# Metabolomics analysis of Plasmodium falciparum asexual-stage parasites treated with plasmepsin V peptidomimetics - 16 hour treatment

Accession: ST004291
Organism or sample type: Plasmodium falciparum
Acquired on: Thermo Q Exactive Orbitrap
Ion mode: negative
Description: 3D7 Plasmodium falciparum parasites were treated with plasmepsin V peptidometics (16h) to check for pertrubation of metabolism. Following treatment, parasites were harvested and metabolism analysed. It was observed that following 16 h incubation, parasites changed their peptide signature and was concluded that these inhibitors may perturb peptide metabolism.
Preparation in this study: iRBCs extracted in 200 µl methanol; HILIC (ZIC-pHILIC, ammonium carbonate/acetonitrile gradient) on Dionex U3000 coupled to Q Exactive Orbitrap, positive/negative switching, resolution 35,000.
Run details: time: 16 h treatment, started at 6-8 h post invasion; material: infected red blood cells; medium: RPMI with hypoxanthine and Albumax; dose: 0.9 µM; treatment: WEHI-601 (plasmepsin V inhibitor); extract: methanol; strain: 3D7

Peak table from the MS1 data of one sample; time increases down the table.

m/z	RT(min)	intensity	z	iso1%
218.991	28.77	5.4e4	-	-
304.041	28.77	4.6e4	-	-
732.095	28.81	4.6e4	-	-
146.025	28.82	8.2e4	-	-
610.826	28.82	5.5e4	-	-
719.766	28.90	6.0e4	-	-
557.843	28.92	5.1e4	-	-
96.988	28.95	8.1e4	-	-
377.983	28.95	5.0e4	-	-
760.755	28.97	4.7e4	-	-
557.294	29.00	4.8e4	-	-
599.832	29.02	5.5e4	-	-
833.745	29.07	6.8e4	-	-
150.002	29.10	2.1e5	1	6
290.029	29.10	4.5e4	-	-
212.075	29.16	5.3e4	-	-
864.727	29.16	5.2e4	-	-
137.036	29.18	9.0e4	-	-
129.056	29.20	5.1e4	-	-
312.172	29.20	4.8e4	-	-
144.111	29.20	4.8e4	-	-
875.686	29.20	4.5e4	-	-
420.878	29.23	5.5e4	-	-
126.905	29.25	5.4e4	-	-
754.085	29.26	6.0e4	-	-
221.155	29.33	4.7e4	-	-
739.261	29.41	4.5e4	-	-
736.801	29.44	7.1e4	-	-
683.820	29.44	4.7e4	-	-
610.826	29.46	7.8e4	-	-
420.879	29.46	6.9e4	-	-
641.826	29.46	4.6e4	-	-
313.918	29.47	5.7e4	-	-
560.317	29.49	5.7e4	-	-
1003.671	29.51	6.1e4	-	-
666.782	29.54	5.8e4	-	-
769.773	29.56	4.7e4	-	-
196.019	29.57	8.3e4	-	-
149.018	29.59	7.3e4	-	-
833.746	29.64	6.8e4	-	-
633.300	29.74	5.5e4	-	-
100.974	29.78	5.5e4	-	-
296.908	29.78	5.5e4	-	-
504.860	29.80	4.9e4	-	-
746.755	29.82	5.1e4	-	-
548.826	29.83	4.8e4	-	-
648.119	29.85	5.5e4	-	-
377.983	29.87	4.6e4	-	-
101.981	29.87	4.6e4	-	-
309.172	29.88	4.5e4	-	-
873.378	29.90	7.0e4	-	-
811.763	29.91	6.2e4	-	-
1142.617	29.91	5.7e4	-	-
652.792	29.93	8.5e4	-	-
167.058	29.95	5.9e4	-	-
730.787	29.95	4.7e4	-	-
895.371	29.95	4.7e4	-	-
1089.639	29.95	4.6e4	-	-
557.842	29.96	6.4e4	-	-
716.790	29.98	7.0e4	-	-
772.248	29.98	6.4e4	-	-
825.228	29.98	4.9e4	-	-
599.833	30.00	6.5e4	-	-
100.997	30.00	5.8e4	-	-
705.799	30.04	8.1e4	-	-
719.264	30.06	6.6e4	-	-
408.855	30.06	5.5e4	-	-
303.909	30.08	8.6e4	-	-
845.231	30.11	5.5e4	-	-
580.815	30.16	5.9e4	-	-
258.052	30.16	5.3e4	-	-
762.485	30.19	5.7e4	-	-
420.877	30.21	6.6e4	-	-
641.825	30.21	5.9e4	-	-
714.817	30.21	4.5e4	-	-
119.050	30.22	6.4e4	-	-
984.679	30.24	4.6e4	-	-
739.762	30.26	5.0e4	-	-
599.834	30.30	7.3e4	-	-
727.782	30.30	6.2e4	-	-
860.049	30.30	6.0e4	-	-
789.783	30.30	5.6e4	-	-
873.380	30.32	6.1e4	-	-
188.906	30.32	5.2e4	-	-
100.974	30.32	5.1e4	-	-
313.918	30.34	5.9e4	-	-
485.853	30.34	5.7e4	1	32
707.772	30.37	9.5e4	-	-
683.819	30.37	5.2e4	-	-
730.787	30.40	4.5e4	-	-
746.754	30.42	6.8e4	-	-
193.051	30.42	6.1e4	-	-
633.300	30.43	5.8e4	-	-
966.013	30.43	5.4e4	-	-
560.817	30.43	5.0e4	-	-
212.075	30.45	5.1e4	-	-
188.968	30.45	5.1e4	-	-
853.756	30.45	4.9e4	-	-
1089.638	30.47	6.3e4	-	-
895.369	30.47	4.9e4	-	-
